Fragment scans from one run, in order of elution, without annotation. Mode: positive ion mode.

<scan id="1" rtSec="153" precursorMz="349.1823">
<productMz>84.0791 120.0831 126.0571 129.0984 136.0743 137.0784 189.0605 238.1231 255.0976 255.1270 349.1829</productMz>
<relInt>70 48 40 37 106 55 48 37 36 37 999</relInt>
</scan>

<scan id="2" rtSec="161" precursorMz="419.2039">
<productMz>151.0731 177.0894 189.0889 190.0906 191.1040 207.0997 215.1043 247.1297 249.1108 285.1481 287.1251 303.1560 305.1364 401.1941</productMz>
<relInt>282 55 999 88 59 59 116 108 41 92 43 49 107 34</relInt>
</scan>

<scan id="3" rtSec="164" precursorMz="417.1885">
<productMz>117.0549 174.0778 191.1046 192.1067 217.1202 218.1223 241.1203 289.1418 301.1410 302.1434 327.1568 328.1578 399.1777 417.1873</productMz>
<relInt>31 26 999 110 384 42 63 38 633 109 133 28 59 35</relInt>
</scan>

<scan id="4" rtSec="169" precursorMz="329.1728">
<productMz>84.0832 86.0963 111.0916 120.0808 129.1036 147.0735 151.0747 173.1265 189.0891 191.1035 192.0904 215.1039 233.1136 327.1367</productMz>
<relInt>45 66 38 39 117 44 41 71 999 274 68 70 195 55</relInt>
</scan>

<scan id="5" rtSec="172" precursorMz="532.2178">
<productMz>143.0349 231.0658 265.0867 275.0917 276.0949 293.0798 297.1127 325.1077 342.1108 473.1446 474.1479 475.1497 532.2155</productMz>
<relInt>31 39 47 165 26 33 46 56 52 999 300 59 77</relInt>
</scan>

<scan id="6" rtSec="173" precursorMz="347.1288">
<productMz>86.0944 120.0827 130.0851 162.0818 187.1456 189.0892 190.0901 191.1096 192.1092 207.1007 234.1178 235.1179 249.1095 299.1230</productMz>
<relInt>30 70 49 41 62 999 143 36 35 164 30 41 170 35</relInt>
</scan>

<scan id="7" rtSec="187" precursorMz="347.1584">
<productMz>86.0963 120.0830 130.0641 136.0733 148.0739 166.0827 191.1065 204.0640 205.0690 238.0364 253.1369 275.1346 345.1397 347.1584</productMz>
<relInt>62 121 75 63 94 57 56 997 133 59 54 53 389 999</relInt>
</scan>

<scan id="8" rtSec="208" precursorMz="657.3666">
<productMz>110.0732 129.1003 173.1292 201.1207 215.1384 243.1322 301.1448 442.2068 451.1708 638.2698 654.3142 654.3659 655.3020 657.3668</productMz>
<relInt>30 37 30 24 30 24 26 24 26 25 29 34 25 999</relInt>
</scan>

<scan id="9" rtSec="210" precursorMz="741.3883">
<productMz>129.1041 136.0757 229.1557 738.3041 741.3887</productMz>
<relInt>8 8 5 5 999</relInt>
</scan>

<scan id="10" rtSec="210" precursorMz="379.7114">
<productMz>86.0973 87.0446 120.0801 155.0776 174.0587 180.1012 183.1469 205.0945 220.0977 259.1221 261.1039 262.1073 357.1729 361.1544</productMz>
<relInt>707 524 972 415 575 899 461 442 538 502 999 593 516 461</relInt>
</scan>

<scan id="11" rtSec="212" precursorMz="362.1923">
<productMz>121.0669 126.0909 129.1004 144.0820 148.1138 159.0903 160.0786 175.1208 180.1061 185.0727 189.0956 196.0960 206.1175 247.1111</productMz>
<relInt>375 462 633 412 325 479 645 325 583 999 370 504 912 379</relInt>
</scan>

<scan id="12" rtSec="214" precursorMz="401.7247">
<productMz>69.0343 89.0602 120.0795 133.0855 180.1027 206.1204 217.1071 273.1294 274.1380 304.1363 305.1589 347.1752 349.1818 375.2012</productMz>
<relInt>447 541 815 578 676 458 548 481 905 439 470 466 999 473</relInt>
</scan>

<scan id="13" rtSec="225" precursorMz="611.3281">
<productMz>133.0864 191.1026 344.1736 345.1815 393.2088 437.2375 470.2641 471.2690 486.2602 487.2616 608.3179 608.8168 609.3227 611.3274</productMz>
<relInt>33 28 38 153 28 28 183 67 146 38 80 67 76 999</relInt>
</scan>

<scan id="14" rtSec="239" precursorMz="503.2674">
<productMz>89.0598 133.0858 180.1018 217.1082 261.1299 305.1588 349.1837 361.1404 393.2115 437.2368 481.2632 501.2611 501.5953 503.2662</productMz>
<relInt>113 142 124 72 106 114 126 99 190 322 292 244 190 999</relInt>
</scan>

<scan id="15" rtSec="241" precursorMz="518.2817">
<productMz>89.0593 133.0873 180.1024 305.1595 349.1824 393.2084 398.3432 399.3455 437.2343 481.2611 515.9361 516.2719 516.6047 518.2849</productMz>
<relInt>47 52 43 61 50 119 999 362 104 139 86 143 51 740</relInt>
</scan>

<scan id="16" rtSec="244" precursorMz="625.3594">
<productMz>301.1558 343.1664 344.1740 345.1783 468.2497 469.2527 477.9912 540.0059 558.0182 593.3329 594.3369 595.3420 622.0287 623.0319</productMz>
<relInt>78 81 243 60 645 221 46 131 56 523 218 57 999 250</relInt>
</scan>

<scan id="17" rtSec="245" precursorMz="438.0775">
<productMz>167.0710 170.9661 211.9941 228.0232 258.0003 261.0134 262.9933 263.9968 264.9912 265.9938 349.0306 350.0335 351.0266 352.0416</productMz>
<relInt>21 63 51 26 30 37 999 168 355 43 250 54 81 26</relInt>
</scan>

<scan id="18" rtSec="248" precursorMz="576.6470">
<productMz>89.0611 133.0858 180.1017 261.1311 305.1579 349.1802 393.2081 437.2373 481.2621 525.2903 569.3156 574.6381 574.9744 576.6439</productMz>
<relInt>227 236 98 95 131 108 143 251 170 278 117 310 187 999</relInt>
</scan>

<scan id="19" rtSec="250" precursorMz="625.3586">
<productMz>301.1551 343.1663 344.1735 345.1797 468.2498 469.2552 475.9954 477.9920 540.0081 558.0189 593.3333 594.3382 622.0291 623.0327</productMz>
<relInt>36 40 119 28 328 108 35 58 133 43 234 92 999 263</relInt>
</scan>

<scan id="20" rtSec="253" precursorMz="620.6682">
<productMz>289.9459 331.9546 351.9628 393.9714 413.9768 415.9747 455.9900 457.9853 475.9912 477.9912 540.0067 541.0084 558.0146 620.6677</productMz>
<relInt>91 112 52 181 112 95 147 67 179 333 999 110 231 102</relInt>
</scan>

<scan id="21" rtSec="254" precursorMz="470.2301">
<productMz>126.0925 130.0894 166.0879 168.1024 180.1031 217.0410 250.0051 271.0093 301.1481 327.1344 345.1445 346.1493 467.3073 468.2690</productMz>
<relInt>72 40 78 91 145 39 37 55 43 56 999 305 37 58</relInt>
</scan>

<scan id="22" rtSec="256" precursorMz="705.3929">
<productMz>180.1026 217.1199 437.1739 454.1963 455.2016 507.2632 508.2573 560.2908 579.2797 580.2857 581.2918 595.3519 702.3425 703.3496</productMz>
<relInt>580 720 243 518 537 999 317 307 462 994 421 365 336 450</relInt>
</scan>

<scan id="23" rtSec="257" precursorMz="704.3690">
<productMz>120.0822 180.1001 217.1168 303.1727 437.1768 454.1971 455.2082 507.2586 508.2657 579.2835 580.2883 581.2946 702.3528 704.3660</productMz>
<relInt>55 95 64 49 86 137 107 282 87 100 260 109 82 999</relInt>
</scan>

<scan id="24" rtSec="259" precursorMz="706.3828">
<productMz>180.1042 289.1194 343.1663 439.1867 440.1951 456.2154 457.2184 507.2668 580.2907 581.2976 582.3038 583.3065 704.3684 706.3818</productMz>
<relInt>26 36 21 50 11 24 9 14 11 183 66 13 22 999</relInt>
</scan>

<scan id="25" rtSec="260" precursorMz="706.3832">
<productMz>180.1035 289.1188 290.1216 303.1721 343.1661 439.1898 456.2126 564.2745 581.2982 582.2994 583.3021 703.3843 704.3749 706.3822</productMz>
<relInt>30 52 12 14 29 50 40 16 212 58 20 15 14 999</relInt>
</scan>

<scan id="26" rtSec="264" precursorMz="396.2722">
<productMz>81.0356 126.0897 137.0649 175.0800 212.1106 254.1191 272.1295 273.1300 303.1713 312.1291 345.1793 378.2596 396.2695</productMz>
<relInt>51 62 53 44 51 62 999 185 52 71 43 82 539</relInt>
</scan>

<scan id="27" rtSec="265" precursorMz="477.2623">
<productMz>104.1061 126.0903 168.1031 180.1041 184.0740 212.1096 219.0741 226.1197 285.1996 345.2179 346.2238 382.3489 383.3521 475.1701</productMz>
<relInt>52 49 60 59 100 57 50 44 52 309 71 999 124 60</relInt>
</scan>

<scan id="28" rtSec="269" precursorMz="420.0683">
<productMz>168.9874 170.9856 288.0254 289.0273 290.0227 334.0307 335.0347 336.0281 337.0280 420.0698</productMz>
<relInt>71 28 410 80 132 999 175 343 36 53</relInt>
</scan>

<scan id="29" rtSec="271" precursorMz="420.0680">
<productMz>107.0502 168.9867 232.0980 274.1052 288.0258 289.0282 290.0237 292.1184 293.1215 295.1496 334.0308 335.0355 336.0291 417.2022</productMz>
<relInt>64 91 161 60 420 97 153 532 173 84 999 149 291 61</relInt>
</scan>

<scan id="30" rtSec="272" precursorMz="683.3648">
<productMz>126.0923 192.1029 194.1184 204.1031 220.0975 266.1033 267.1063 268.1172 293.1868 303.1714 304.1741 319.2017 320.2047 391.1868</productMz>
<relInt>75 75 330 210 104 999 152 58 64 374 88 194 56 158</relInt>
</scan>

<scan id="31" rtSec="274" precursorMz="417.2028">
<productMz>126.0930 127.0359 232.0973 249.0873 277.0829 278.0865 292.1175 293.1227 295.0937 295.1469 296.0996 302.1435 377.1324</productMz>
<relInt>20 469 40 50 999 89 128 23 612 21 46 25 55</relInt>
</scan>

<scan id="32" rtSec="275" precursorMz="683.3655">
<productMz>176.1079 192.1028 194.1189 195.1217 204.1028 220.0973 266.1031 267.1065 293.1868 303.1716 319.2025 320.2044 391.1869 595.3497</productMz>
<relInt>41 78 378 62 118 102 999 144 52 209 212 41 172 41</relInt>
</scan>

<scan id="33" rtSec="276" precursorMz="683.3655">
<productMz>126.0919 168.1028 192.1026 194.1183 195.1211 204.1032 220.0972 266.1033 267.1071 293.1873 303.1720 319.2022 320.2077 391.1874</productMz>
<relInt>49 35 56 362 44 142 86 999 173 44 220 181 43 141</relInt>
</scan>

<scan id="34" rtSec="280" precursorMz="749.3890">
<productMz>180.1033 288.1379 332.1269 333.1286 439.2003 457.2081 481.2049 499.2194 500.2227 606.2924 624.3048 625.3075 626.3091 749.3874</productMz>
<relInt>57 80 329 78 54 58 92 310 94 84 754 368 80 999</relInt>
</scan>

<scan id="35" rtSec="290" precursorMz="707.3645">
<productMz>290.1030 292.1183 439.1852 455.1821 457.1961 470.2648 564.2681 580.2659 582.2806 583.2830 595.3478 596.3491 705.3468 707.3639</productMz>
<relInt>101 99 137 90 175 297 92 203 370 146 499 191 121 999</relInt>
</scan>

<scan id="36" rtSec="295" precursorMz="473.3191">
<productMz>135.0800 140.0651 142.9385 161.1301 163.1131 166.0912 180.1016 193.1225 273.2143 337.1429 351.1895 470.2812 471.3044 473.3187</productMz>
<relInt>25 33 87 27 23 26 22 32 26 22 30 22 36 999</relInt>
</scan>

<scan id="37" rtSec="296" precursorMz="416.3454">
<productMz>114.0899 126.1263 135.1154 145.1004 147.1155 159.1153 161.1306 255.2077 256.2111 273.2175 274.2215 398.3352 399.3377 416.3457</productMz>
<relInt>21 19 19 21 37 22 197 130 26 188 42 167 56 999</relInt>
</scan>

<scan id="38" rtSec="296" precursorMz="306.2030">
<productMz>86.0959 105.0683 112.0767 119.0844 121.1000 123.0418 149.0945 150.0965 185.0935 196.1707 288.1911 306.2015</productMz>
<relInt>186 44 50 42 46 162 999 104 38 51 42 677</relInt>
</scan>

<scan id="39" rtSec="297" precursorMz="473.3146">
<productMz>95.0843 109.0998 121.0992 135.0772 142.9372 149.0956 168.1016 273.2169 385.3060 414.3286 415.3272 470.2786 471.2882 473.3155</productMz>
<relInt>76 86 81 60 93 71 63 187 81 129 102 189 118 999</relInt>
</scan>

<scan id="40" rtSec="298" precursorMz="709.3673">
<productMz>126.0881 291.1301 292.1127 293.1171 294.1191 345.1739 417.1950 418.1974 470.2556 471.2592 593.3208 595.3376 596.3425 597.3430</productMz>
<relInt>34 36 999 215 46 127 178 49 357 100 64 551 263 62</relInt>
</scan>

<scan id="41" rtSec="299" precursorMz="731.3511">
<productMz>166.0834 180.1015 202.0813 314.0946 315.1625 325.1425 439.1765 440.1760 492.2384 493.2361 603.2748 615.2996 617.3188 618.3221</productMz>
<relInt>66 63 118 132 77 75 999 311 249 78 134 104 881 324</relInt>
</scan>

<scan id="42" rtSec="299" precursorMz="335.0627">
<productMz>121.0268 122.0306 154.9868 155.9913 156.9846 249.0268 250.0309 251.0246</productMz>
<relInt>999 74 564 45 147 739 82 175</relInt>
</scan>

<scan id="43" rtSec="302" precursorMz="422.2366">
<productMz>108.0818 130.0633 131.0668 150.0885 159.1138 168.0998 169.1015 180.0997 181.1042 277.0770 293.1830 299.1386 371.2504 385.3039</productMz>
<relInt>40 999 85 50 49 351 57 227 42 43 56 41 121 88</relInt>
</scan>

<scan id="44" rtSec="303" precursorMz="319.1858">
<productMz>137.0934 149.0944 163.1102 165.0887 166.0924 171.1137 175.1112 177.0877 189.0904 190.0975 191.1063 203.1049 205.1185 301.1778</productMz>
<relInt>127 138 97 999 144 70 112 134 133 69 111 327 80 91</relInt>
</scan>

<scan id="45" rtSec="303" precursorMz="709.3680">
<productMz>292.1141 293.1166 344.1682 345.1754 346.1767 417.1948 469.2487 470.2582 471.2611 472.2655 593.3235 595.3386 596.3423 597.3433</productMz>
<relInt>153 27 41 201 27 61 31 567 212 34 127 999 399 80</relInt>
</scan>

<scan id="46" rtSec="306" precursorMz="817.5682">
<productMz>245.1497 337.2471 355.2575 356.2609 357.2650 373.2674 374.2708</productMz>
<relInt>27 42 999 272 30 555 156</relInt>
</scan>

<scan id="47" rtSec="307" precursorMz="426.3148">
<productMz>145.0990 147.1158 159.1146 161.1307 199.1456 213.1605 227.1768 245.1506 254.1996 337.2502 355.2578 356.2617 373.2679 411.2126</productMz>
<relInt>62 72 72 47 86 81 54 79 60 66 999 316 72 53</relInt>
</scan>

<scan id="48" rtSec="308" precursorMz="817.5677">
<productMz>245.1519 337.2449 355.2573 356.2601 357.2629 373.2689 374.2726 391.2833 409.2552 413.1862 431.2719 475.3349</productMz>
<relInt>27 34 999 305 58 499 163 23 20 24 96 20</relInt>
</scan>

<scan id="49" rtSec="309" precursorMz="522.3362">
<productMz>105.0685 130.0487 148.0590 173.1308 201.1608 211.1447 229.1547 243.1709 321.2519 339.2631 340.2633 486.3115 487.3199 519.3239</productMz>
<relInt>122 372 982 160 133 236 135 129 336 742 207 999 354 199</relInt>
</scan>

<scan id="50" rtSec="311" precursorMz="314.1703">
<productMz>112.0733 131.0474 137.0588 138.0882 141.0681 142.0717 161.0566 169.0623 170.0664 186.0647 197.0572 198.0606 201.0883 229.0829</productMz>
<relInt>60 156 35 38 450 53 35 999 121 36 301 37 121 377</relInt>
</scan>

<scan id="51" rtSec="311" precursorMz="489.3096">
<productMz>109.0997 135.0790 145.0984 147.1140 162.1094 180.1066 203.1394 217.1192 261.1487 469.2906 471.2720 486.3285 487.2965 489.3110</productMz>
<relInt>71 36 38 33 46 36 33 38 32 36 34 50 99 999</relInt>
</scan>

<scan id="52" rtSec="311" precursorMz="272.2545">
<productMz>84.9591 86.0593 88.0756 100.0741 118.0850 119.0835 173.0913 212.2365 254.2075 254.2443 255.2460 256.2545 272.2538</productMz>
<relInt>30 102 32 78 40 27 31 32 27 999 113 27 112</relInt>
</scan>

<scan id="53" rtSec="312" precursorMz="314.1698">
<productMz>112.0733 131.0464 141.0674 142.0716 163.0728 169.0627 170.0639 180.0970 186.0666 197.0562 198.0569 201.0866 229.0830 230.0885</productMz>
<relInt>61 192 646 63 41 999 119 69 56 272 40 135 305 44</relInt>
</scan>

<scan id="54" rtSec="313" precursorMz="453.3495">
<productMz>133.0983 145.0983 147.1155 159.1145 161.1284 173.1293 199.1438 213.1605 227.1755 253.1925 255.2071 381.3089 399.3197 400.3230</productMz>
<relInt>87 232 127 251 125 138 92 195 193 86 210 357 999 388</relInt>
</scan>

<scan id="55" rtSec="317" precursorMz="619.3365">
<productMz>202.0806 315.1630 316.1671 327.1627 331.9486 393.9623 413.9706 415.9658 455.9788 475.9840 477.9813 539.9971 558.0069 619.3357</productMz>
<relInt>385 649 106 160 90 153 145 104 171 222 368 999 285 115</relInt>
</scan>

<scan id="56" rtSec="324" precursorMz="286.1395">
<productMz>112.0735 115.0525 116.0564 135.0421 136.0451 143.0468 144.0510 151.0966 159.0420 171.0413 173.0576 201.0515 202.0557 286.1384</productMz>
<relInt>24 184 24 296 20 239 24 45 62 223 75 999 125 139</relInt>
</scan>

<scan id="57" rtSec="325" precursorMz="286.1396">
<productMz>112.0739 115.0529 116.0560 135.0420 136.0470 143.0472 151.0968 159.0420 171.0413 172.0452 173.0574 201.0519 202.0555 286.1388</productMz>
<relInt>28 251 25 332 22 270 31 83 241 27 86 999 108 117</relInt>
</scan>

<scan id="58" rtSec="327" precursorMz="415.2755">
<productMz>109.0999 119.0837 133.0987 135.1142 147.1149 149.1310 161.1283 175.1473 201.1612 215.1770 357.2728 358.2760 413.2556 415.2757</productMz>
<relInt>102 94 95 145 164 133 142 119 121 109 602 190 248 999</relInt>
</scan>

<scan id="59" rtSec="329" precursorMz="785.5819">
<productMz>135.1151 261.1811 309.2534 321.2531 339.2630 340.2656 355.2580 357.2733 358.2766 359.2798 373.2677 374.2712 375.2831 391.2777</productMz>
<relInt>31 25 36 30 151 41 78 999 271 35 110 27 80 52</relInt>
</scan>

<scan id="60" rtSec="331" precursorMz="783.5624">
<productMz>309.2532 310.2566 319.2368 327.2626 337.2477 338.2505 355.2577 356.2612 357.2707 373.2677 374.2713 375.2750 391.2778 392.2814</productMz>
<relInt>535 127 33 30 199 55 818 217 92 999 268 39 423 114</relInt>
</scan>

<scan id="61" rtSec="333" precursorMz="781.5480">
<productMz>145.0991 309.2535 310.2561 327.2643 337.2477 338.2506 355.2580 356.2613 357.2681 373.2679 374.2712 375.2744 391.2779 392.2818</productMz>
<relInt>31 617 145 37 204 53 894 233 49 999 271 35 423 104</relInt>
</scan>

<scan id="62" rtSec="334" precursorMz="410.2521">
<productMz>95.0839 133.0995 145.1004 149.1303 161.1286 185.1272 197.1308 199.1453 213.1585 215.1780 309.2515 310.2551 326.2515 355.2586</productMz>
<relInt>247 254 250 259 322 257 337 494 298 504 860 290 376 999</relInt>
</scan>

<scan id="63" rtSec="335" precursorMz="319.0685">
<productMz>121.0270 122.0295 138.9927 139.9960 140.9897 165.0891 221.1138 233.0328 234.0363 235.0305</productMz>
<relInt>472 35 999 62 258 42 25 714 83 213</relInt>
</scan>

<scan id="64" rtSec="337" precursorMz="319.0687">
<productMz>121.0268 122.0304 138.9927 139.9967 140.9896 233.0327 234.0357 235.0295</productMz>
<relInt>475 42 999 60 272 703 74 212</relInt>
</scan>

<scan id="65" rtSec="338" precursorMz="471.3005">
<productMz>81.0675 95.0846 119.0800 137.0940 161.1315 165.0880 175.1474 187.1452 262.9913 411.2146 429.2209 447.2329 469.2901 471.3004</productMz>
<relInt>69 47 52 55 63 85 59 79 42 90 141 57 164 999</relInt>
</scan>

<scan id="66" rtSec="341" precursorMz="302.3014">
<productMz>88.0707 105.0688 106.0846 284.2894 302.3018</productMz>
<relInt>35 33 49 144 999</relInt>
</scan>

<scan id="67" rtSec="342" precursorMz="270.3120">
<productMz>85.1012 102.1253 158.1881 184.2052 186.2195 187.2221 270.3122</productMz>
<relInt>55 49 90 76 999 94 851</relInt>
</scan>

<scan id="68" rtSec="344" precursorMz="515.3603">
<productMz>119.0857 237.1353 357.2678 413.2284 431.2425 432.2466 449.2484 450.2586 459.3274 467.2566 499.3258 513.3049 513.3510 515.3572</productMz>
<relInt>92 82 66 242 805 113 863 168 78 92 66 242 366 999</relInt>
</scan>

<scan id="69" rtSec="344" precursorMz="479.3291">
<productMz>149.0943 165.0899 395.2180 396.2256 413.2301 414.2346 431.2405 432.2448 433.2440 437.2574 449.2497 450.2522 451.2576 467.2610</productMz>
<relInt>37 65 273 54 270 113 999 244 48 68 839 265 49 84</relInt>
</scan>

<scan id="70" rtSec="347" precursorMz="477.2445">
<productMz>140.0670 165.0880 395.2205 396.2244 413.2311 414.2353 431.2402 432.2430 433.2431 449.2504 450.2520 451.2525 467.2586 475.2926</productMz>
<relInt>32 78 240 47 326 67 999 297 45 756 170 35 72 56</relInt>
</scan>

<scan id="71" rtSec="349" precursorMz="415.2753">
<productMz>121.0991 133.0993 135.1146 147.1141 149.1300 161.1306 175.1458 215.1762 247.1665 357.2733 358.2752 395.2210 413.2297 415.2746</productMz>
<relInt>50 62 62 73 50 61 52 58 73 389 91 80 98 999</relInt>
</scan>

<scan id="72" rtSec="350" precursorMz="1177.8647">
<productMz>339.2632 357.2737 358.2768 359.2796 375.2834 376.2870 393.2938 767.5688 768.5723 785.5786 786.5822 787.5856</productMz>
<relInt>83 999 351 45 245 65 29 40 21 204 108 29</relInt>
</scan>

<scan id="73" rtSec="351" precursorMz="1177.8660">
<productMz>339.2635 357.2737 358.2770 359.2801 375.2836 376.2871 393.2932 767.5684 785.5789 786.5823 787.5859</productMz>
<relInt>69 999 284 35 182 47 21 27 139 76 21</relInt>
</scan>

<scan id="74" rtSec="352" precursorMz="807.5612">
<productMz>357.2737 358.2766 413.2600 414.2630 415.2755 416.2789 417.2815 433.2854 434.2892</productMz>
<relInt>78 21 261 75 999 282 40 69 22</relInt>
</scan>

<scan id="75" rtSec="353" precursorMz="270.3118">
<productMz>102.1272 105.0001 119.0832 153.0191 158.1885 159.1140 184.2009 186.2194 187.2208 225.0708 270.3118</productMz>
<relInt>49 15 24 16 19 19 44 365 24 17 999</relInt>
</scan>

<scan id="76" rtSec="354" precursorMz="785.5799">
<productMz>195.1362 215.1802 337.2501 339.2528 353.1677 355.2565 356.2597 357.2732 358.2769 373.2675 397.3032 459.3382 473.3170 474.3194</productMz>
<relInt>63 42 78 103 119 204 67 999 323 75 60 300 237 86</relInt>
</scan>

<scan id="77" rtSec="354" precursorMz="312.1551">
<productMz>103.0539 112.0743 131.0471 141.0684 142.0708 161.0564 169.0624 170.0661 197.0578 199.0727 200.0737 225.0407 227.0671 312.1523</productMz>
<relInt>58 46 121 702 97 49 999 159 233 281 37 45 500 57</relInt>
</scan>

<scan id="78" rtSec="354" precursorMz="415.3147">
<productMz>119.0841 133.0992 145.0992 147.1150 159.1148 171.1158 173.1304 199.1455 213.1607 227.1763 241.1912 255.2076 397.3041 398.3077</productMz>
<relInt>112 102 225 148 182 95 104 124 189 162 108 172 999 337</relInt>
</scan>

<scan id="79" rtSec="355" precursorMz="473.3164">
<productMz>165.0892 199.1494 306.2812 397.3047 399.3159 471.3006 473.3163</productMz>
<relInt>6 5 6 14 7 109 999</relInt>
</scan>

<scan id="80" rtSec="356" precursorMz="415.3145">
<productMz>105.0684 119.0838 133.1003 145.0993 147.1157 159.1151 161.1302 173.1313 199.1458 213.1613 227.1764 255.2058 397.3042 398.3072</productMz>
<relInt>113 153 134 249 165 233 134 129 140 216 158 156 999 307</relInt>
</scan>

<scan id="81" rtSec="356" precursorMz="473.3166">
<productMz>95.0817 97.0616 135.0773 147.1182 165.0875 179.0683 227.1748 306.2702 397.3058 398.3059 399.3160 457.2977 471.3005 473.3158</productMz>
<relInt>7 13 7 11 12 9 6 10 8 7 8 10 124 999</relInt>
</scan>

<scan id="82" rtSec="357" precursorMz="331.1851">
<productMz>165.0876 173.0579 191.1039 197.0926 203.1040 211.1096 215.1044 216.1076 225.1243 229.1198 243.1364 267.1718 285.1819 286.1828</productMz>
<relInt>143 277 300 278 144 124 999 191 341 226 271 530 722 141</relInt>
</scan>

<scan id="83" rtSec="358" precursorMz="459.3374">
<productMz>123.1138 135.1146 145.0997 147.1151 149.0930 151.0736 165.0889 175.1465 203.1776 401.1695 456.3026 457.3266 459.3377</productMz>
<relInt>52 48 62 79 80 44 121 105 62 49 70 196 999</relInt>
</scan>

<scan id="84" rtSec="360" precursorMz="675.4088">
<productMz>191.1023 192.1065 301.1383 302.1387 362.2568 657.4019 673.3838 675.4132</productMz>
<relInt>999 95 587 77 78 51 71 799</relInt>
</scan>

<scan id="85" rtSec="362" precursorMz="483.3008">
<productMz>109.1007 117.0685 145.0992 149.0938 177.1660 333.2351 334.2393 481.2819 483.3017</productMz>
<relInt>25 30 35 131 27 270 46 45 999</relInt>
</scan>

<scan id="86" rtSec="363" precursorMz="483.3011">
<productMz>135.1162 149.0932 165.0906 177.0881 333.2353 334.2398 468.3071 481.2808 483.3022</productMz>
<relInt>53 268 93 56 255 71 66 79 999</relInt>
</scan>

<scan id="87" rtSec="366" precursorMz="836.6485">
<productMz>582.8464 583.8465 584.8533 681.7552 709.7452 724.7369 725.7389 836.6486</productMz>
<relInt>111 20 5 8 16 19 6 999</relInt>
</scan>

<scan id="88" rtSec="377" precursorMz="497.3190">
<productMz>95.0836 117.0698 128.9520 133.0986 163.1469 165.0914 166.8668 299.1859 327.1821 333.2341 334.2398 337.2622 495.3100 497.3179</productMz>
<relInt>68 35 41 38 40 79 35 46 35 306 42 35 119 999</relInt>
</scan>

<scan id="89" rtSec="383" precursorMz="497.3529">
<productMz>93.0719 95.0843 149.0935 151.0749 165.0886 203.1764 337.2757 415.3121 440.3208 457.3234 469.3595 495.2992 497.3497</productMz>
<relInt>60 55 98 69 80 74 67 87 56 58 109 108 999</relInt>
</scan>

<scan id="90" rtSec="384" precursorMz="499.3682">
<productMz>107.0845 157.0985 159.1163 163.1453 165.0911 175.1108 415.3062 457.3232 469.3596 481.3567 497.2783 497.3518 499.3682</productMz>
<relInt>48 46 58 43 57 47 83 47 136 47 61 999 794</relInt>
</scan>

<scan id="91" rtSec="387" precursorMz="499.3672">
<productMz>165.0882 184.0721 221.1313 337.2708 415.3185 497.3170 497.3523 499.3692</productMz>
<relInt>85 77 63 95 159 212 574 999</relInt>
</scan>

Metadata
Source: Homo sapiens
MS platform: maXis
Preparation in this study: Feces extracted in 50% MeOH with sulfamethazine, diluted 10x, C18 reversed-phase UHPLC on a Bruker maXis Impact QTOF.
Treatment: no buffer
Material: feces
Clinical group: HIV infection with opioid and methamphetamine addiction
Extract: 50% methanol
Method: C18 RP-UHPLC, Bruker maXis Impact
Dataset: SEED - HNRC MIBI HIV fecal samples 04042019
